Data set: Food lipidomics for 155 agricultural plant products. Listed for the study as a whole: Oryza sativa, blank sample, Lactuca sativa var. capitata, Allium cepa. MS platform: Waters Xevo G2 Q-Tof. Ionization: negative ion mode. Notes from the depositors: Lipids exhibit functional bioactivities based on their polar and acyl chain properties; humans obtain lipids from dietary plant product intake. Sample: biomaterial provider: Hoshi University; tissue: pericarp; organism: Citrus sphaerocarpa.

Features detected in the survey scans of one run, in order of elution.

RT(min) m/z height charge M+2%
6.29 669.438 2.0e2 - -
6.29 121.042 1.4e2 - -
6.30 134.032 4.3e2 - -
6.30 670.450 2.6e2 - -
6.30 134.893 1.8e2 - -
6.31 136.050 2.9e2 - -
6.32 133.013 3.5e2 - -
6.32 142.041 2.9e2 - -
6.32 101.932 2.8e2 - -
6.32 195.812 2.5e2 - -
6.32 574.502 2.2e2 - -
6.32 182.837 1.4e2 - -
6.32 322.714 3.6e2 - -
6.32 221.841 2.4e2 - -
6.32 142.882 2.1e2 - -
6.32 143.952 1.3e2 - -
6.32 320.718 2.5e2 - -
6.32 1059.763 1.8e2 - -
6.33 299.203 4.4e2 - -
6.33 697.478 4.0e2 - -
6.33 523.501 2.8e2 - -
6.33 199.805 1.8e2 - -
6.33 116.925 3.1e2 - -
6.33 219.847 3.0e2 - -
6.33 1057.742 3.0e2 - -
6.34 124.049 2.6e2 - -
6.34 874.698 2.5e2 - -
6.34 437.433 2.4e2 - -
6.34 574.494 2.0e2 - -
6.34 200.862 1.9e2 - -
6.34 876.665 1.9e2 - -
6.34 694.463 1.3e2 - -
6.34 1441.927 2.3e2 - -
6.35 673.484 4.1e2 - -
6.35 938.600 2.6e2 - -
6.35 123.056 1.7e2 - -
6.35 696.474 3.7e2 - -
6.35 746.638 1.4e2 - -
6.36 829.658 4.0e2 - -
6.36 756.670 3.8e2 - -
